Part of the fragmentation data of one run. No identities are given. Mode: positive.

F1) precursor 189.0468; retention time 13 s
mz_array: [101.0196, 118.0461, 119.0302, 129.0144, 137.0407, 147.0250, 148.0260, 161.0520, 165.0357, 179.0625]
intensity_array: [43, 68, 355, 75, 199, 999, 62, 193, 246, 102]

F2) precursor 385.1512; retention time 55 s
mz_array: [84.0809, 114.0660, 130.0863, 135.0551, 144.0808, 146.0600, 159.0916, 181.0604, 188.0705, 189.0737, 205.0970, 245.0330]
intensity_array: [86, 48, 35, 84, 38, 217, 40, 135, 999, 66, 203, 72]

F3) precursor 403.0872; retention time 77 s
mz_array: [105.0335, 144.0806, 162.0551, 224.0295, 225.0329, 227.1396, 383.0816]
intensity_array: [166, 70, 35, 999, 46, 135, 31]

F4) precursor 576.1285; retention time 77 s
mz_array: [192.0330, 210.0436, 211.0474, 218.0115, 228.0542, 236.0228, 237.0259, 254.0332, 255.0365, 272.0441, 327.1011, 345.1124, 353.0807, 397.0705, 398.0737, 415.0810]
intensity_array: [346, 999, 37, 43, 182, 648, 33, 986, 45, 53, 326, 57, 84, 845, 83, 325]

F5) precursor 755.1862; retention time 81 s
mz_array: [192.0329, 210.0435, 228.0542, 236.0226, 254.0332, 272.0433, 327.1010, 345.1122, 353.0807, 397.0705, 398.0731, 415.0810, 416.0836]
intensity_array: [204, 713, 165, 534, 796, 68, 278, 63, 67, 999, 98, 369, 33]

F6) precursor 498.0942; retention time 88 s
mz_array: [157.9899, 164.9992, 175.0163, 200.9954, 208.0055, 230.0256, 232.0412, 233.9975, 234.0210, 235.0250, 273.0316, 274.0396, 275.0469, 276.0317, 293.0575, 307.0368, 319.0367, 393.0896]
intensity_array: [194, 76, 255, 107, 202, 92, 156, 39, 999, 36, 170, 272, 718, 118, 872, 549, 327, 80]

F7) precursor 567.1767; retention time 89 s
mz_array: [97.9913, 116.0017, 134.0125, 142.0175, 160.0282, 192.0326, 206.0489, 210.0437, 218.0491, 259.0750, 260.0547, 260.0831, 277.0854, 303.0706, 344.1283, 395.1292, 479.1969, 567.1775]
intensity_array: [49, 77, 67, 84, 124, 110, 120, 46, 37, 999, 47, 56, 695, 160, 175, 46, 53, 68]

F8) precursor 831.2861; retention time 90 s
mz_array: [116.0016, 142.0171, 160.0281, 192.0331, 206.0489, 227.0704, 259.0749, 260.0543, 260.0833, 277.0853, 278.0883, 303.0661, 344.1277, 345.1147, 479.1942, 523.1841, 567.1754]
intensity_array: [32, 54, 98, 67, 96, 37, 999, 50, 41, 734, 33, 36, 155, 31, 48, 36, 193]

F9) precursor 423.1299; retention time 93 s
mz_array: [116.0018, 134.0125, 160.0281, 192.0335, 206.0485, 259.0750, 260.0564, 260.0808, 274.0392, 277.0854, 319.1061, 321.0759, 339.0859, 363.0965]
intensity_array: [81, 51, 54, 40, 114, 999, 76, 35, 231, 706, 61, 184, 69, 75]

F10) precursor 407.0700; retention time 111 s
mz_array: [98.9866, 116.9970, 135.0075, 153.0912, 181.0168, 199.0275, 217.0387, 223.0397, 241.0496, 244.9782, 262.9894, 280.9992, 286.9998, 295.1067, 305.0106, 306.0128, 323.0214, 347.0341]
intensity_array: [79, 76, 76, 82, 249, 509, 75, 98, 196, 217, 717, 100, 241, 60, 999, 62, 335, 114]

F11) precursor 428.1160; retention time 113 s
mz_array: [100.9927, 132.1075, 136.0754, 175.0782, 177.0549, 177.0689, 181.1219, 192.1044, 193.0493, 205.0983, 206.0475, 217.1071, 251.1023, 251.1251, 252.1959, 312.0949]
intensity_array: [75, 62, 389, 124, 526, 75, 63, 106, 895, 75, 999, 116, 370, 94, 110, 90]

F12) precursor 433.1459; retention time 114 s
mz_array: [61.0400, 131.0466, 137.0597, 147.0443, 175.0789, 179.0699, 211.0037]
intensity_array: [999, 189, 249, 54, 37, 121, 146]

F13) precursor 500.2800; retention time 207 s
mz_array: [61.0400, 151.0752, 175.0752, 229.1220, 247.1324, 265.1428]
intensity_array: [184, 999, 65, 37, 327, 219]

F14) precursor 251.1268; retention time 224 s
mz_array: [81.0699, 85.0284, 93.0699, 95.0854, 105.0698, 121.0647, 131.0854, 133.0647, 145.1011, 169.1012, 173.0959, 187.1115, 191.1064, 205.1221, 209.1173, 211.1080, 233.1166, 251.1252]
intensity_array: [170, 606, 133, 114, 120, 118, 136, 120, 187, 111, 133, 172, 183, 146, 118, 119, 181, 999]

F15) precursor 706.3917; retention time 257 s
mz_array: [114.0667, 343.1656, 344.1725, 345.1757, 397.3098, 468.2479, 593.3317]
intensity_array: [39, 339, 999, 53, 40, 114, 314]

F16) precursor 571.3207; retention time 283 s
mz_array: [61.0401, 76.0397, 76.9181, 95.0853, 121.1019, 180.1019, 257.2265, 279.1706, 281.2270, 299.2361, 300.2392, 316.1246, 317.2456, 335.2562, 530.9676]
intensity_array: [286, 62, 38, 45, 42, 210, 104, 178, 305, 999, 69, 61, 371, 56, 44]

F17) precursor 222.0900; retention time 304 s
mz_array: [61.0400, 86.0602, 98.9864, 105.0334, 106.0368, 116.9972, 132.9691, 135.0076, 147.0798, 149.9960, 156.9697, 158.0231, 161.1324, 163.0028, 180.0653, 181.0719, 194.0923, 222.0887]
intensity_array: [89, 47, 145, 821, 107, 219, 37, 319, 38, 87, 44, 43, 42, 108, 80, 999, 622, 331]

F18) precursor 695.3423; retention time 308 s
mz_array: [81.9962, 90.0711, 159.1827, 224.0594, 306.9009, 331.1293, 349.1437, 350.1454, 367.1545, 385.1415, 410.8021, 456.2150, 510.2287, 635.3105]
intensity_array: [41, 45, 44, 60, 48, 71, 999, 52, 453, 57, 46, 68, 168, 60]

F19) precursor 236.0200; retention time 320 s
mz_array: [74.9310, 83.0217, 98.9865, 111.0443, 116.9971, 134.9631, 135.0076, 152.9333, 152.9738, 153.0188, 159.0188, 170.9441, 170.9843, 172.9434, 177.0294, 194.9959, 195.0399, 213.0060]
intensity_array: [78, 167, 516, 33, 554, 121, 491, 42, 798, 32, 516, 187, 546, 30, 999, 246, 114, 95]

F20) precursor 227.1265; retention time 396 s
mz_array: [84.9597, 98.9864, 100.1119, 101.9860, 102.9700, 114.0661, 116.9969, 117.9797, 119.9750, 119.9964, 120.9806, 135.0076, 144.9919, 161.9693, 163.0025, 163.9650, 181.0132, 186.0186]
intensity_array: [407, 126, 46, 67, 97, 182, 121, 87, 71, 44, 45, 147, 263, 99, 999, 78, 130, 70]

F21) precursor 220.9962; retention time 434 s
mz_array: [84.0808, 88.0394, 90.0549, 105.0334, 132.9697, 149.9963, 155.9334, 156.9693, 180.0657, 181.0721, 194.0925]
intensity_array: [42, 51, 41, 999, 54, 66, 100, 111, 81, 107, 46]

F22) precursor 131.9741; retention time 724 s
mz_array: [56.9652, 59.0025, 61.0400, 68.0077, 72.9373, 77.0129, 86.0180, 87.0040, 88.0041, 89.0018, 90.9475, 97.0094, 98.0070, 100.0285, 113.9635, 115.9638, 117.9593, 131.9740]
intensity_array: [206, 45, 157, 413, 116, 953, 100, 221, 999, 440, 49, 251, 118, 88, 182, 208, 84, 91]

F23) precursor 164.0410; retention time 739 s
mz_array: [61.0400, 69.0337, 84.9598, 98.9864, 102.9702, 113.9637, 116.9662, 116.9972, 118.9673, 119.9752, 120.9807, 132.9692, 135.0076, 139.0293, 139.9821, 140.9721, 141.0250, 164.0413]
intensity_array: [93, 55, 443, 68, 101, 66, 60, 114, 89, 90, 66, 48, 150, 66, 100, 78, 999, 353]

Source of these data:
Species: Homo sapiens
Instrument: Q Exactive
Preparation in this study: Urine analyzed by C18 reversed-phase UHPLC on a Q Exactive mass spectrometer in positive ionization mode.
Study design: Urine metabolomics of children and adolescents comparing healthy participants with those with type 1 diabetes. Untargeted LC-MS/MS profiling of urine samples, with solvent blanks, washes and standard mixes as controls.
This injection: method: C18 RP-UHPLC positive mode, Q Exactive; material: urine; clinical group: type 1 diabetes
Study: SEED Grants - - Urine
Accession: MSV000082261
